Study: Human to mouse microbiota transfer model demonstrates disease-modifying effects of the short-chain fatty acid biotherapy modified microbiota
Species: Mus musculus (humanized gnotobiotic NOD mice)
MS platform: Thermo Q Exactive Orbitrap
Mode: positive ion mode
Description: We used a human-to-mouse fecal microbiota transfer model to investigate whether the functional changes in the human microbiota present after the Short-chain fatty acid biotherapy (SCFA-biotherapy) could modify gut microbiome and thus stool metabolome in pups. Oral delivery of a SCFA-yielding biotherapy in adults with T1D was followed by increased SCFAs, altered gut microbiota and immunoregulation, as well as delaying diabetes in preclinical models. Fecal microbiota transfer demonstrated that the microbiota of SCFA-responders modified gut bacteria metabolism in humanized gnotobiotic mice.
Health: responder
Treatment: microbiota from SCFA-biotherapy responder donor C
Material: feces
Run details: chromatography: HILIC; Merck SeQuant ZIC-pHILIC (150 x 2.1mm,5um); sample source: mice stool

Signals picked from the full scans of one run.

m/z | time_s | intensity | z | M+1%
329.2000 | 1219 | 1.1e6 | - | -
404.1337 | 1220 | 1.5e6 | - | -
228.1339 | 1221 | 1.8e6 | - | -
224.1762 | 1221 | 1.3e6 | - | -
454.3474 | 1222 | 4.8e6 | - | -
292.1514 | 1222 | 4.6e6 | 2 | 45
398.1924 | 1222 | 3.7e6 | - | -
495.2970 | 1222 | 1.3e6 | - | -
283.1849 | 1222 | 1.2e6 | - | -
329.1703 | 1222 | 1.2e6 | - | -
153.1299 | 1223 | 3.8e6 | - | -
280.1660 | 1223 | 3.6e6 | - | -
336.1919 | 1223 | 3.2e6 | - | -
310.1753 | 1223 | 2.5e6 | - | -
343.2058 | 1223 | 2.3e6 | - | -
367.1860 | 1223 | 1.8e6 | - | -
155.1180 | 1223 | 1.6e6 | - | -
166.1078 | 1223 | 1.6e6 | - | -
355.2343 | 1223 | 1.5e6 | - | -
276.1702 | 1223 | 1.4e6 | - | -
281.1499 | 1223 | 1.4e6 | - | -
130.0865 | 1223 | 1.1e6 | - | -
338.2219 | 1224 | 3.0e6 | - | -
254.1865 | 1224 | 1.6e6 | - | -
143.6096 | 1224 | 1.2e6 | - | -
701.4927 | 1224 | 1.1e6 | - | -
369.0972 | 1225 | 1.4e6 | - | -
225.1237 | 1225 | 1.2e6 | - | -
163.1078 | 1226 | 1.9e6 | - | -
306.1814 | 1226 | 1.3e6 | - | -
445.2414 | 1227 | 3.8e6 | - | -
245.1860 | 1227 | 3.2e6 | - | -
128.6229 | 1227 | 3.0e6 | - | -
200.1889 | 1227 | 2.6e6 | - | -
149.1076 | 1227 | 2.1e6 | - | -
325.1759 | 1227 | 2.0e6 | - | -
364.2444 | 1227 | 1.5e6 | - | -
182.1291 | 1227 | 1.5e6 | - | -
125.0382 | 1227 | 1.1e6 | - | -
254.1589 | 1228 | 3.3e6 | - | -
194.1181 | 1228 | 2.2e6 | - | -
199.1449 | 1228 | 1.9e6 | - | -
114.1276 | 1228 | 1.4e6 | - | -
266.1605 | 1228 | 1.4e6 | - | -
92.0424 | 1228 | 1.2e6 | - | -
312.1918 | 1229 | 5.6e6 | - | -
391.2344 | 1229 | 3.5e6 | - | -
326.1710 | 1229 | 2.3e6 | - | -
301.1757 | 1229 | 2.2e6 | - | -
398.2284 | 1229 | 1.5e6 | - | -
264.6668 | 1229 | 1.3e6 | - | -
244.1784 | 1229 | 5.0e6 | - | -
179.1182 | 1229 | 2.6e6 | - | -
199.1809 | 1229 | 2.1e6 | - | -
242.1501 | 1229 | 2.1e6 | - | -
316.1990 | 1229 | 1.6e6 | - | -
151.5950 | 1229 | 1.6e6 | - | -
272.1605 | 1229 | 1.5e6 | - | -
340.2180 | 1229 | 1.3e6 | - | -
297.1806 | 1229 | 1.1e6 | - | -
97.9914 | 1230 | 4.9e6 | - | -
680.5142 | 1230 | 2.0e6 | - | -
151.6567 | 1230 | 1.7e6 | - | -
436.2568 | 1231 | 1.2e6 | - | -
217.1551 | 1232 | 2.7e6 | - | -
186.1607 | 1232 | 1.2e6 | - | -
356.1818 | 1233 | 3.8e6 | - | -
475.3261 | 1233 | 1.5e6 | - | -
128.9537 | 1233 | 1.3e6 | - | -
145.1198 | 1234 | 4.2e6 | - | -
421.2444 | 1234 | 2.4e6 | - | -
179.1290 | 1234 | 2.2e6 | - | -
366.2030 | 1234 | 2.1e6 | - | -
404.2511 | 1234 | 2.0e6 | - | -
344.1829 | 1234 | 2.0e6 | - | -
272.1727 | 1234 | 1.1e6 | - | -
327.1915 | 1235 | 4.6e6 | 1 | 26
153.1026 | 1235 | 3.3e6 | - | -
357.2498 | 1235 | 3.1e6 | 1 | 24
296.1609 | 1235 | 2.8e6 | - | -
351.2507 | 1235 | 1.3e6 | - | -
409.1969 | 1235 | 1.3e6 | - | -
379.2340 | 1235 | 1.2e6 | - | -
385.2444 | 1235 | 1.2e6 | - | -
451.2558 | 1236 | 3.6e6 | 1 | 23
402.2347 | 1236 | 1.9e6 | - | -
576.2560 | 1236 | 1.6e6 | - | -
412.2085 | 1236 | 1.2e6 | - | -
367.1859 | 1236 | 1.1e6 | - | -
104.1182 | 1237 | 1.5e6 | - | -
338.2070 | 1237 | 1.2e6 | - | -
374.2370 | 1237 | 1.2e6 | - | -
340.1393 | 1239 | 1.6e6 | - | -
159.6234 | 1239 | 1.5e6 | - | -
229.1186 | 1241 | 1.8e6 | - | -
293.1605 | 1241 | 1.6e6 | - | -
384.2122 | 1242 | 2.6e6 | - | -
364.1867 | 1242 | 1.8e6 | - | -
378.2226 | 1242 | 1.7e6 | - | -
369.2141 | 1242 | 1.5e6 | - | -
373.2153 | 1242 | 1.4e6 | - | -
251.1392 | 1243 | 1.5e6 | - | -
407.2291 | 1244 | 3.6e6 | 1 | 30
281.1501 | 1244 | 2.0e6 | - | -
355.1868 | 1244 | 1.5e6 | - | -
316.1863 | 1244 | 3.2e6 | - | -
361.1759 | 1244 | 1.7e6 | 1 | 28
481.2143 | 1244 | 1.4e6 | - | -
324.1919 | 1245 | 2.8e6 | - | -
409.2449 | 1246 | 1.4e6 | 1 | 31
416.2039 | 1247 | 4.5e6 | 1 | 23
316.1619 | 1247 | 2.1e6 | - | -
371.1813 | 1247 | 1.6e6 | - | -
553.2406 | 1247 | 1.4e6 | 1 | 36
200.1399 | 1248 | 3.8e6 | 1 | 13
265.1760 | 1248 | 3.1e6 | - | -
147.1131 | 1248 | 3.0e6 | - | -
116.1072 | 1248 | 2.8e6 | - | -
250.1556 | 1248 | 2.7e6 | - | -
130.0865 | 1248 | 2.4e6 | - | -
333.1767 | 1248 | 1.1e6 | - | -
332.1690 | 1249 | 2.4e6 | - | -
117.1024 | 1249 | 2.3e6 | - | -
261.1448 | 1249 | 1.3e6 | - | -
123.0919 | 1250 | 3.4e6 | - | -
413.2519 | 1251 | 4.8e6 | 1 | 20
120.1021 | 1251 | 3.9e6 | - | -
370.1974 | 1251 | 2.8e6 | - | -
272.1971 | 1251 | 2.5e6 | - | -
345.1656 | 1251 | 1.2e6 | - | -
287.6695 | 1252 | 2.7e6 | - | -
355.2340 | 1253 | 4.8e6 | 1 | 20
431.2621 | 1253 | 2.7e6 | 1 | 29
322.1763 | 1253 | 2.1e6 | - | -
255.6558 | 1253 | 2.0e6 | 2 | 30
355.2059 | 1253 | 1.6e6 | - | -
352.1869 | 1254 | 4.8e6 | - | -
336.1736 | 1254 | 1.6e6 | - | -
301.1882 | 1254 | 1.5e6 | - | -
100.0758 | 1254 | 1.3e6 | - | -
270.1442 | 1255 | 2.8e6 | 1 | 18
289.1661 | 1255 | 1.3e6 | - | -
184.1167 | 1255 | 1.1e6 | - | -
382.1976 | 1257 | 5.0e6 | - | -
283.1657 | 1257 | 3.9e6 | - | -
402.2218 | 1257 | 2.4e6 | 1 | 19
343.1866 | 1258 | 4.8e6 | 1 | 15
347.1817 | 1258 | 4.0e6 | 1 | 21
527.2357 | 1258 | 2.0e6 | 1 | 35
417.2462 | 1258 | 1.6e6 | - | -
308.1975 | 1258 | 1.1e6 | - | -
323.1601 | 1258 | 1.1e6 | 1 | 28
303.1685 | 1259 | 1.6e6 | - | -
150.1128 | 1259 | 1.3e6 | - | -
428.2039 | 1259 | 1.2e6 | - | -
327.2038 | 1260 | 3.2e6 | - | -
362.2044 | 1260 | 3.1e6 | 1 | 24
216.1349 | 1260 | 2.3e6 | - | -
399.1755 | 1260 | 1.6e6 | - | -
203.1032 | 1260 | 1.5e6 | - | -
341.1710 | 1260 | 2.0e6 | - | -
443.2506 | 1261 | 1.4e6 | - | -
429.2463 | 1262 | 4.7e6 | 1 | 23
224.1305 | 1262 | 3.1e6 | 2 | 27
138.1121 | 1262 | 2.1e6 | - | -
373.1968 | 1262 | 2.1e6 | - | -
391.2163 | 1262 | 1.5e6 | - | -
186.1243 | 1262 | 1.1e6 | - | -
224.1409 | 1263 | 2.1e6 | - | -
314.1807 | 1264 | 3.7e6 | - | -
297.1447 | 1264 | 2.5e6 | - | -
228.1702 | 1264 | 1.4e6 | - | -
263.1392 | 1266 | 1.2e6 | - | -
265.1183 | 1266 | 1.2e6 | - | -
309.1662 | 1267 | 2.8e6 | - | -
426.2045 | 1267 | 1.1e6 | - | -
244.1657 | 1268 | 2.2e6 | - | -
262.1556 | 1268 | 2.2e6 | - | -
383.1941 | 1268 | 2.1e6 | - | -
286.6618 | 1268 | 1.9e6 | - | -
215.1284 | 1268 | 1.8e6 | - | -
325.1883 | 1268 | 1.7e6 | - | -
254.6482 | 1268 | 1.4e6 | 2 | 36
274.1396 | 1268 | 1.3e6 | - | -
284.1605 | 1268 | 1.1e6 | - | -
166.1078 | 1269 | 4.8e6 | 1 | 9
340.1872 | 1269 | 4.4e6 | 1 | 18
345.1854 | 1269 | 3.5e6 | - | -
335.1725 | 1269 | 1.5e6 | - | -
386.1919 | 1272 | 2.9e6 | 1 | 16
324.1561 | 1272 | 2.0e6 | 1 | 30
266.1612 | 1274 | 5.1e6 | 1 | 12
296.1606 | 1274 | 1.8e6 | - | -
118.0864 | 1274 | 1.3e6 | - | -
374.1924 | 1275 | 4.3e6 | - | -
338.1712 | 1275 | 1.8e6 | - | -
92.0707 | 1275 | 1.2e6 | - | -
368.1816 | 1275 | 3.2e6 | - | -
417.1855 | 1275 | 2.9e6 | - | -
275.1508 | 1275 | 1.7e6 | - | -
